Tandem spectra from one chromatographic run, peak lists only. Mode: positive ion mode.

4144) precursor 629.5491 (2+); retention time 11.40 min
{"productMz": [57.070, 67.054, 71.085, 79.054, 81.070, 83.085, 85.101, 93.070, 95.085, 97.101, 107.085, 109.101, 341.304, 629.549], "I": [724, 430, 699, 295, 649, 301, 366, 519, 712, 329, 375, 357, 999, 349]}

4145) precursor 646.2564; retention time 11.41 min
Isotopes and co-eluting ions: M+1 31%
{"productMz": [57.070, 67.054, 79.054, 85.101, 91.998, 93.070, 95.085, 96.089, 109.101, 148.997, 262.253, 483.687, 493.188, 646.249], "I": [367, 497, 404, 344, 387, 521, 313, 312, 314, 233, 259, 254, 243, 999]}

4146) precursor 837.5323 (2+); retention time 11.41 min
{"productMz": [81.070, 95.085, 113.031, 120.966, 124.937, 142.948, 207.998, 209.001, 211.008, 341.305, 463.219, 465.234, 649.511, 747.490], "I": [92, 72, 82, 262, 187, 130, 160, 81, 776, 85, 749, 380, 102, 999]}

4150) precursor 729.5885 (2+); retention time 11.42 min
{"productMz": [57.070, 71.085, 86.096, 95.085, 124.999, 146.981, 147.985, 184.073, 524.476, 545.453, 546.456, 670.448], "I": [38, 29, 179, 25, 30, 403, 25, 999, 97, 24, 121, 38]}

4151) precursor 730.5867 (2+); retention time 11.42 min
{"productMz": [86.096, 125.000, 146.981, 184.073, 185.076], "I": [95, 34, 43, 999, 27]}

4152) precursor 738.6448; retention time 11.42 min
{"productMz": [57.070, 67.054, 71.085, 81.070, 85.101, 86.096, 91.054, 93.070, 95.085, 109.101, 125.000, 184.073, 313.273, 597.486], "I": [45, 27, 37, 35, 24, 76, 32, 28, 47, 30, 33, 999, 109, 88]}

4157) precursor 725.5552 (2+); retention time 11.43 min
{"productMz": [84.044, 86.096, 121.028, 126.055, 138.055, 144.065, 146.982, 186.076, 204.086, 264.268, 265.272, 266.274, 542.489, 666.480], "I": [130, 329, 122, 384, 233, 253, 417, 167, 191, 567, 167, 144, 999, 383]}

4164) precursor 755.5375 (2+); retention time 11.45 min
{"productMz": [57.070, 71.085, 81.070, 83.085, 86.096, 95.085, 146.981, 147.985, 184.073, 550.490, 571.469, 572.471, 696.462, 755.530], "I": [42, 40, 45, 37, 290, 62, 999, 52, 70, 162, 66, 332, 95, 40]}

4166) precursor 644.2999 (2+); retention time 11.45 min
{"productMz": [57.070, 67.054, 71.086, 79.054, 81.070, 83.085, 85.101, 91.054, 93.070, 95.085, 97.101, 107.085, 109.101, 123.117], "I": [999, 425, 761, 282, 791, 337, 487, 253, 701, 848, 292, 391, 374, 244]}

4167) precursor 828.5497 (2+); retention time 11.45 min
{"productMz": [67.054, 69.070, 79.054, 81.070, 86.096, 93.070, 95.085, 146.981, 184.073, 339.287, 477.228, 623.500, 645.482, 769.469], "I": [65, 47, 51, 101, 515, 70, 82, 999, 87, 46, 64, 111, 815, 85]}

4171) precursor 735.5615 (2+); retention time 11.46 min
{"productMz": [60.081, 86.096, 87.100, 124.999, 126.055, 138.055, 144.065, 184.073, 185.077, 186.077, 187.081, 204.086, 264.268, 266.275], "I": [21, 90, 23, 36, 37, 25, 24, 999, 282, 205, 23, 23, 61, 60]}

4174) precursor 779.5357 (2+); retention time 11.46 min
{"productMz": [57.070, 67.054, 71.085, 74.096, 81.070, 83.085, 86.096, 95.085, 97.101, 146.981, 184.073, 574.487, 591.533, 596.471], "I": [213, 141, 148, 155, 211, 137, 411, 182, 120, 999, 157, 129, 571, 829]}

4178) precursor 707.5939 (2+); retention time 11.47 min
{"productMz": [86.096, 125.000, 184.073, 185.077], "I": [66, 34, 999, 105]}

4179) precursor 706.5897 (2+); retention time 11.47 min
{"productMz": [86.096, 125.000, 184.073, 185.077], "I": [67, 34, 999, 21]}

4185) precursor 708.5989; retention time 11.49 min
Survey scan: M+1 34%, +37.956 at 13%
{"productMz": [60.081, 86.096, 125.000, 184.073, 185.077, 186.077], "I": [22, 70, 41, 999, 174, 41]}

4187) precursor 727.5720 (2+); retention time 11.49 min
{"productMz": [71.073, 86.096, 146.981, 522.524, 544.505, 668.497, 727.570], "I": [35, 444, 805, 146, 999, 515, 47]}

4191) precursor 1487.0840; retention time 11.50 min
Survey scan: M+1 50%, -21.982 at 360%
{"productMz": [109.101, 146.981, 147.985, 184.073, 198.088, 549.486, 550.489, 571.468, 572.471, 695.460, 695.581, 696.463, 754.532, 755.536], "I": [42, 999, 31, 50, 92, 280, 150, 699, 422, 517, 28, 380, 499, 384]}

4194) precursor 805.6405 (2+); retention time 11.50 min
{"productMz": [58.065, 74.096, 86.096, 146.981, 184.073, 622.487], "I": [41, 999, 31, 54, 38, 22]}

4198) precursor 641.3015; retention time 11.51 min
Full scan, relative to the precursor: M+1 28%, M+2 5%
{"productMz": [51.007, 57.070, 71.086, 75.895, 81.069, 83.086, 91.130, 95.085, 114.981, 239.239, 247.230, 340.004], "I": [393, 828, 999, 532, 815, 991, 547, 886, 547, 535, 531, 708]}

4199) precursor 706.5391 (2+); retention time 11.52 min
{"productMz": [86.096, 125.000, 184.073, 185.077], "I": [74, 34, 999, 86]}

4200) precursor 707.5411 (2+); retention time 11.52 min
{"productMz": [86.096, 125.000, 184.073, 185.077], "I": [78, 35, 999, 48]}

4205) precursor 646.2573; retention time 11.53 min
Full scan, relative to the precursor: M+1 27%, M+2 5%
{"productMz": [136.165, 144.145, 187.215, 646.253], "I": [394, 458, 418, 999]}

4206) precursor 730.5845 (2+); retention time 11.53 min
{"productMz": [86.096, 87.100, 125.000, 146.982, 184.073, 185.077, 525.537, 546.512, 547.515, 671.508], "I": [207, 30, 30, 277, 999, 68, 47, 34, 291, 180]}

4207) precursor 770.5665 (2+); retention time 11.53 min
{"productMz": [86.096, 124.999, 162.955, 184.073], "I": [130, 29, 98, 999]}

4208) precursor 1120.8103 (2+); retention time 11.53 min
{"productMz": [198.089, 439.222, 549.486, 550.490, 571.468, 572.471, 573.475, 695.460, 696.465, 697.471, 754.534, 755.535, 756.541], "I": [45, 27, 397, 121, 974, 288, 34, 717, 240, 31, 999, 311, 47]}

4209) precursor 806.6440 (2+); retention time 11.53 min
{"productMz": [74.096, 86.096, 125.000, 184.073], "I": [134, 89, 33, 999]}

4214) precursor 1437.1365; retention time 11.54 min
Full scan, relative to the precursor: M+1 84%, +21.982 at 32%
{"productMz": [125.000, 184.073, 732.549], "I": [53, 999, 25]}

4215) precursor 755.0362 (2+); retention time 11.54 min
{"productMz": [57.070, 67.054, 69.070, 71.086, 81.070, 85.101, 86.096, 95.085, 97.101, 146.981, 549.485, 571.469, 572.470, 695.464], "I": [55, 39, 38, 38, 58, 39, 295, 74, 30, 999, 138, 292, 57, 59]}

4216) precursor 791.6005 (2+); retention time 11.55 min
{"productMz": [57.070, 67.054, 69.070, 71.085, 81.070, 83.085, 85.101, 95.085, 97.101, 109.101, 184.073, 603.532, 605.549, 606.552], "I": [141, 92, 126, 141, 180, 162, 84, 211, 134, 105, 999, 159, 258, 428]}

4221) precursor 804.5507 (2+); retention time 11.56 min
{"productMz": [69.070, 81.070, 86.096, 93.070, 95.085, 109.101, 146.981, 184.073, 599.501, 619.590, 621.484, 704.777, 745.469, 775.686], "I": [58, 68, 460, 58, 108, 76, 999, 139, 127, 59, 738, 46, 74, 45]}

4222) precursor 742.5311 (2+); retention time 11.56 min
{"productMz": [57.070, 67.054, 71.085, 81.070, 85.101, 86.096, 95.085, 109.101, 146.981, 184.073, 537.485, 559.465, 601.512, 683.460], "I": [73, 51, 57, 78, 41, 342, 106, 58, 999, 184, 181, 268, 50, 81]}

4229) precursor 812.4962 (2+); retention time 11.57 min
{"productMz": [57.070, 81.070, 83.085, 86.096, 95.085, 120.966, 146.981, 207.998, 549.486, 571.469, 605.551, 627.527, 695.461, 754.538], "I": [77, 75, 69, 126, 90, 302, 446, 999, 73, 223, 97, 113, 120, 129]}

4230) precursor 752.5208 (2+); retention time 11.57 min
{"productMz": [57.070, 67.054, 69.070, 81.070, 83.085, 86.096, 91.054, 93.070, 95.085, 104.107, 121.101, 184.073, 325.271, 611.504], "I": [140, 196, 177, 249, 162, 403, 141, 157, 216, 206, 181, 999, 363, 405]}

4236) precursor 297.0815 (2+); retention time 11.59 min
{"productMz": [73.047, 91.057, 225.043, 266.999, 281.050, 283.030, 299.061], "I": [23, 31, 24, 40, 108, 191, 999]}

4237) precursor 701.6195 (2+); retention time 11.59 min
{"productMz": [81.070, 105.070, 117.069, 122.096, 131.085, 143.086, 145.101, 184.073, 355.298, 367.298, 384.276, 384.325, 401.351, 665.594], "I": [38, 274, 141, 36, 127, 41, 55, 109, 189, 35, 55, 999, 382, 70]}

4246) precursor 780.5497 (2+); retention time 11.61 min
{"productMz": [69.070, 71.073, 81.070, 83.085, 86.096, 95.085, 97.101, 109.101, 121.101, 146.981, 184.073, 575.502, 597.484, 721.474], "I": [61, 30, 64, 55, 307, 74, 41, 37, 42, 999, 55, 201, 453, 86]}

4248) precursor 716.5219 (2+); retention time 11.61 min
{"productMz": [55.054, 67.054, 69.070, 81.070, 83.085, 95.085, 97.101, 109.101, 121.101, 135.117, 184.073, 237.220, 265.252, 575.502], "I": [78, 142, 175, 223, 187, 267, 164, 132, 150, 133, 444, 82, 96, 999]}

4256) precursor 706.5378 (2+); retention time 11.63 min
{"productMz": [86.096, 125.000, 184.073, 185.077], "I": [80, 38, 999, 91]}

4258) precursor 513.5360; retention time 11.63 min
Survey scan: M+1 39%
{"productMz": [82.065, 209.047, 242.247, 259.312, 271.312, 289.322], "I": [24, 34, 23, 102, 999, 127]}

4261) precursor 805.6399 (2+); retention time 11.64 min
{"productMz": [58.065, 67.054, 74.096, 81.070, 83.085, 86.096, 91.991, 95.085, 146.982, 184.073, 600.503, 621.484, 622.487, 746.475], "I": [46, 53, 999, 59, 43, 351, 49, 94, 780, 375, 47, 53, 527, 69]}

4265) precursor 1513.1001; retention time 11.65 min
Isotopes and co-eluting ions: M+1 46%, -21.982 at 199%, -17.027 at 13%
{"productMz": [146.981, 184.073, 571.468, 572.473, 597.485, 598.490, 695.458, 696.460, 721.472, 722.476, 754.537, 755.538, 780.549, 781.561], "I": [999, 242, 353, 208, 410, 227, 212, 140, 177, 113, 202, 197, 214, 192]}

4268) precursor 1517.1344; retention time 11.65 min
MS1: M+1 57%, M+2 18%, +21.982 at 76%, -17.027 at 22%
{"productMz": [125.000, 184.073, 185.077, 758.562], "I": [67, 999, 60, 20]}

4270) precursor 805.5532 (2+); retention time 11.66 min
{"productMz": [57.070, 74.096, 81.070, 85.101, 86.096, 87.100, 95.085, 146.981, 184.073, 313.272, 600.503, 621.484, 622.487, 746.482], "I": [52, 378, 76, 47, 437, 53, 66, 999, 131, 59, 90, 112, 851, 101]}

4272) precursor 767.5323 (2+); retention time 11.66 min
{"productMz": [57.070, 67.054, 71.086, 81.070, 83.085, 85.101, 86.096, 95.085, 109.101, 146.981, 184.073, 579.534, 624.506, 626.512], "I": [442, 322, 322, 385, 225, 247, 360, 411, 237, 762, 999, 248, 696, 337]}

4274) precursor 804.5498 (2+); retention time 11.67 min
{"productMz": [57.070, 67.054, 71.085, 81.070, 86.096, 91.054, 95.085, 119.085, 146.982, 313.273, 489.238, 599.503, 621.484, 745.475], "I": [51, 40, 50, 49, 414, 47, 62, 40, 999, 89, 43, 101, 978, 132]}

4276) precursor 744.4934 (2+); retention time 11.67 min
{"productMz": [67.054, 69.070, 81.070, 86.096, 95.085, 120.966, 145.998, 146.981, 164.008, 184.073, 279.268, 461.204, 603.472, 701.447], "I": [85, 83, 131, 128, 105, 485, 83, 142, 431, 999, 122, 130, 260, 200]}

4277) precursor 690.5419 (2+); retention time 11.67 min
{"productMz": [57.070, 71.085, 81.070, 86.096, 95.085, 121.101, 125.000, 184.073, 313.272, 549.487], "I": [28, 22, 26, 75, 29, 23, 30, 999, 26, 112]}

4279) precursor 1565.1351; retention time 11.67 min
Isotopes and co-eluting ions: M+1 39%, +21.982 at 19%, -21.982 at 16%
{"productMz": [125.000, 146.981, 184.073, 185.077, 597.485, 782.568, 783.574], "I": [49, 29, 999, 50, 22, 22, 21]}

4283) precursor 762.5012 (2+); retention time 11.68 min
{"productMz": [57.070, 81.070, 86.096, 95.085, 120.966, 164.008, 184.073, 185.077, 186.077, 187.081, 313.273, 577.520, 599.502, 621.484], "I": [58, 62, 106, 83, 449, 380, 999, 310, 288, 65, 122, 75, 71, 422]}

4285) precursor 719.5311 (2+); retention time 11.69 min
{"productMz": [55.054, 67.054, 69.070, 81.070, 83.085, 95.085, 97.101, 107.086, 109.101, 121.101, 135.117, 184.073, 576.505, 578.512], "I": [91, 171, 184, 253, 207, 236, 127, 83, 146, 138, 159, 999, 903, 263]}

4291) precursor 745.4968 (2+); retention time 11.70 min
{"productMz": [69.034, 69.070, 81.070, 95.085, 97.065, 120.966, 145.998, 164.008, 176.992, 184.073, 279.268, 462.209, 604.476, 702.456], "I": [131, 139, 185, 200, 138, 999, 174, 845, 136, 857, 154, 138, 509, 318]}

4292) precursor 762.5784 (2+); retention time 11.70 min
{"productMz": [57.070, 81.070, 86.096, 95.085, 120.966, 164.008, 184.073, 185.077, 186.078, 313.273, 463.221, 599.501, 621.484, 719.461], "I": [100, 73, 96, 98, 786, 690, 999, 358, 266, 149, 73, 144, 830, 78]}

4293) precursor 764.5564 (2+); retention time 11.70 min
{"productMz": [57.070, 67.054, 71.085, 79.054, 81.070, 85.101, 91.054, 93.070, 95.085, 109.101, 120.966, 131.085, 184.073, 623.501], "I": [242, 230, 282, 177, 258, 201, 235, 148, 274, 176, 136, 176, 717, 999]}

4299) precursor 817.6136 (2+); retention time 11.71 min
{"productMz": [57.070, 81.070, 86.096, 93.070, 95.085, 97.101, 109.101, 120.966, 146.981, 184.073, 211.007, 341.303, 629.550, 632.564], "I": [32, 50, 75, 34, 53, 34, 34, 37, 26, 999, 66, 43, 120, 30]}

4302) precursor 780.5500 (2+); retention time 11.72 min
{"productMz": [57.070, 67.054, 69.070, 81.070, 83.085, 86.096, 95.085, 97.101, 109.100, 146.981, 575.500, 597.484, 721.478, 780.540], "I": [31, 55, 31, 56, 40, 311, 79, 35, 34, 999, 184, 461, 81, 31]}

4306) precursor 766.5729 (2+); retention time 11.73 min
{"productMz": [57.070, 67.054, 71.085, 81.070, 83.085, 86.096, 93.070, 95.085, 109.101, 124.999, 184.073, 578.524, 623.501, 625.513], "I": [35, 27, 30, 41, 27, 82, 27, 48, 29, 41, 999, 34, 54, 72]}

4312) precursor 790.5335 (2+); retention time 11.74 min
{"productMz": [57.070, 67.054, 69.070, 71.085, 81.070, 83.085, 93.070, 95.085, 97.101, 109.101, 121.101, 184.073, 605.549, 649.517], "I": [257, 342, 302, 262, 464, 329, 245, 567, 281, 326, 264, 497, 999, 722]}

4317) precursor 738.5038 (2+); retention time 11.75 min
{"productMz": [57.070, 67.054, 69.070, 81.070, 83.085, 95.085, 120.966, 121.101, 135.117, 164.008, 339.288, 575.502, 597.484, 695.457], "I": [66, 77, 82, 101, 81, 112, 924, 74, 86, 999, 64, 377, 637, 88]}

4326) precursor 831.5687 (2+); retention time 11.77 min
{"productMz": [67.054, 74.096, 81.070, 86.096, 87.100, 91.998, 95.085, 109.101, 146.982, 184.073, 626.523, 647.494, 648.503, 772.492], "I": [52, 364, 60, 387, 49, 50, 54, 47, 999, 67, 86, 90, 661, 77]}

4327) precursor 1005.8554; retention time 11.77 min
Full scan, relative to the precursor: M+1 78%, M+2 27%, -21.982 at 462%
{"productMz": [705.589, 1005.855], "I": [967, 999]}

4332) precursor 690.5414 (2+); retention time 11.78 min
{"productMz": [86.096, 125.000, 184.073, 549.486], "I": [77, 29, 999, 31]}

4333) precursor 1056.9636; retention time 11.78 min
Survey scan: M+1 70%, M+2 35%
{"productMz": [74.096], "I": [999]}

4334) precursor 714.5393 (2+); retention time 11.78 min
{"productMz": [57.034, 57.070, 71.085, 85.101, 86.096, 105.070, 146.981, 184.073, 414.371, 415.377, 509.492, 531.471, 655.465, 714.542], "I": [295, 804, 856, 517, 712, 125, 999, 413, 161, 120, 710, 177, 884, 140]}

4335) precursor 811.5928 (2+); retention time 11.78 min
{"productMz": [60.081, 86.096, 125.000, 184.073, 185.077, 186.077, 187.081], "I": [22, 112, 43, 999, 334, 217, 21]}

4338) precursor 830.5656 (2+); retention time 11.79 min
{"productMz": [67.054, 81.070, 86.096, 91.054, 91.991, 93.070, 95.085, 119.086, 146.981, 339.289, 489.236, 625.516, 647.499, 771.487], "I": [46, 49, 422, 39, 37, 38, 75, 34, 999, 57, 33, 117, 957, 124]}

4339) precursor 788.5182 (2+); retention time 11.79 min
{"productMz": [67.054, 69.070, 81.070, 95.085, 120.966, 146.982, 164.008, 184.073, 211.008, 339.289, 603.537, 625.516, 647.499, 745.483], "I": [70, 73, 101, 127, 999, 106, 813, 176, 65, 134, 88, 165, 940, 98]}

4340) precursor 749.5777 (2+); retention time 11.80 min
{"productMz": [67.054, 79.054, 81.070, 86.096, 91.054, 93.070, 95.085, 105.070, 119.085, 184.073, 185.077, 186.078, 359.258, 360.261], "I": [78, 52, 83, 87, 69, 69, 81, 43, 50, 999, 279, 207, 63, 70]}

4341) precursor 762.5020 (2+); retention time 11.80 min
{"productMz": [57.070, 81.070, 86.096, 95.085, 120.966, 164.008, 184.073, 185.077, 186.077, 313.273, 577.523, 599.498, 621.485, 719.450], "I": [91, 104, 114, 106, 468, 468, 999, 289, 246, 113, 179, 111, 554, 90]}

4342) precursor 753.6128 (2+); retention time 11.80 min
{"productMz": [86.096, 124.999, 184.073, 264.268], "I": [81, 29, 999, 25]}

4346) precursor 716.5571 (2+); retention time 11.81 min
{"productMz": [57.070, 67.054, 69.070, 71.086, 81.070, 83.085, 86.096, 95.085, 97.101, 109.101, 121.101, 135.117, 184.073, 575.502], "I": [45, 50, 46, 32, 68, 55, 75, 82, 35, 45, 47, 38, 999, 293]}

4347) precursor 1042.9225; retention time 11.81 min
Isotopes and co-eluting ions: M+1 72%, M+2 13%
{"productMz": [275.069, 308.056, 311.167, 401.351, 747.816, 796.430], "I": [717, 622, 690, 999, 617, 811]}

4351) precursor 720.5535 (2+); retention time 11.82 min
{"productMz": [86.096, 120.966, 125.000, 184.073, 185.076], "I": [69, 22, 31, 999, 47]}

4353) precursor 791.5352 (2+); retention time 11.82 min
{"productMz": [67.054, 69.070, 81.070, 83.085, 91.054, 93.070, 95.085, 97.101, 109.101, 184.073, 605.550, 606.552, 648.503, 650.521], "I": [391, 493, 702, 438, 336, 407, 805, 380, 393, 469, 406, 619, 377, 999]}

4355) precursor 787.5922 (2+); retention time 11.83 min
{"productMz": [86.096, 87.100, 125.000, 146.982, 184.073, 185.077, 186.078, 211.008], "I": [127, 32, 38, 45, 999, 270, 217, 52]}

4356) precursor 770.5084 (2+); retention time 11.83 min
{"productMz": [67.054, 69.070, 81.070, 86.096, 93.070, 95.085, 109.101, 120.966, 146.981, 164.008, 184.073, 340.292, 587.491, 627.527], "I": [90, 74, 103, 198, 70, 135, 70, 151, 398, 117, 999, 85, 106, 95]}

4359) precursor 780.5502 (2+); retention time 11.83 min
{"productMz": [57.070, 69.070, 81.070, 83.085, 86.096, 95.085, 97.101, 109.101, 146.982, 184.073, 575.500, 597.484, 721.479, 780.542], "I": [44, 49, 73, 41, 331, 70, 45, 52, 999, 74, 149, 649, 108, 45]}

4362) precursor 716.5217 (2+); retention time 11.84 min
{"productMz": [81.070, 86.096, 95.085, 124.999, 184.073, 575.502], "I": [21, 71, 30, 27, 999, 92]}

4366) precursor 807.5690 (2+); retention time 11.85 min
{"productMz": [67.054, 81.070, 83.085, 86.096, 95.086, 109.101, 146.981, 147.985, 184.073, 602.522, 619.559, 623.499, 624.502, 748.490], "I": [81, 85, 46, 350, 85, 59, 999, 67, 309, 131, 54, 85, 461, 64]}

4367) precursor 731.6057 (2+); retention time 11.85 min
{"productMz": [86.096, 125.000, 184.073], "I": [77, 34, 999]}

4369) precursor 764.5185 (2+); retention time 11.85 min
{"productMz": [57.070, 67.054, 69.070, 81.070, 83.085, 95.085, 109.101, 120.966, 121.101, 164.008, 184.073, 601.518, 623.500, 721.473], "I": [97, 112, 105, 152, 85, 184, 115, 999, 76, 923, 245, 311, 692, 72]}

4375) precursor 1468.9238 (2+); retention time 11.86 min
{"productMz": [126.055, 138.055, 144.065, 168.065, 186.076, 204.086, 252.268, 264.268, 274.091, 282.278, 292.103, 614.620, 632.632, 794.681], "I": [342, 289, 329, 127, 542, 852, 86, 999, 209, 105, 61, 82, 188, 47]}

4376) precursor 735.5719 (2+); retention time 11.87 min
{"productMz": [60.044, 84.044, 86.096, 126.055, 138.055, 144.065, 184.073, 185.077, 186.076, 204.086, 264.268, 265.271, 266.274, 274.091], "I": [47, 48, 75, 137, 87, 112, 999, 163, 117, 87, 295, 98, 92, 55]}

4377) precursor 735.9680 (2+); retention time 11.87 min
{"productMz": [84.044, 86.096, 121.028, 126.055, 138.055, 144.065, 184.073, 185.077, 186.076, 204.086, 264.268, 265.272, 266.275, 274.092], "I": [65, 75, 71, 204, 125, 145, 999, 166, 157, 108, 232, 122, 270, 68]}

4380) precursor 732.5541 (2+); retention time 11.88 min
{"productMz": [86.096, 125.000, 184.073, 185.077], "I": [73, 33, 999, 80]}

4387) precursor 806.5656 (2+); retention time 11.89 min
{"productMz": [67.054, 69.070, 81.070, 83.085, 86.096, 91.992, 95.085, 109.101, 121.101, 146.981, 184.073, 601.517, 623.499, 747.494], "I": [61, 38, 77, 42, 326, 31, 73, 46, 32, 999, 227, 144, 558, 86]}

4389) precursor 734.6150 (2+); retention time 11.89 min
{"productMz": [86.096, 125.000, 184.073, 185.077, 186.076, 264.268], "I": [82, 36, 999, 62, 25, 61]}

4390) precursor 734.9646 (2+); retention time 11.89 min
{"productMz": [86.096, 125.000, 126.055, 138.055, 144.065, 184.073, 185.076, 186.076, 204.086, 264.268], "I": [85, 33, 39, 30, 29, 999, 65, 37, 21, 124]}

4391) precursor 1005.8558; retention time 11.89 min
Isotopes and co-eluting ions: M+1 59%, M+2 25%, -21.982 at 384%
{"productMz": [696.031, 705.589, 1005.855], "I": [20, 963, 999]}

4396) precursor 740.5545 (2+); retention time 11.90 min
{"productMz": [57.034, 57.070, 69.070, 71.085, 83.085, 85.101, 86.096, 97.101, 146.981, 184.073, 313.274, 535.507, 557.488, 681.480], "I": [195, 571, 152, 523, 150, 371, 611, 141, 999, 217, 131, 459, 202, 598]}

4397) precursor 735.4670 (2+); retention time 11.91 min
{"productMz": [86.096, 121.028, 125.000, 126.055, 138.055, 144.065, 184.073, 185.077, 186.076, 204.086, 264.268, 265.271, 266.275, 274.092], "I": [67, 21, 34, 58, 46, 44, 999, 147, 63, 36, 135, 38, 33, 25]}

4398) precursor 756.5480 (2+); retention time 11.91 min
{"productMz": [57.070, 81.070, 83.085, 86.096, 95.085, 109.101, 146.981, 184.073, 314.085, 551.503, 573.480, 573.535, 613.519, 697.469], "I": [100, 69, 83, 412, 129, 75, 999, 361, 79, 183, 191, 115, 75, 82]}

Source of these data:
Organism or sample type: Homo sapiens
Mass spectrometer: Thermo Q Exactive Orbitrap
Material: lung cancer cells
Strain: A549
Time: 24 hours
Genotype: wild type
Method: reversed phase C18, positive mode
Treatment: 13C3 serine tracer
Data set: Compare lipid homeostasis in two distinct non-small cell lung cancer cell lines
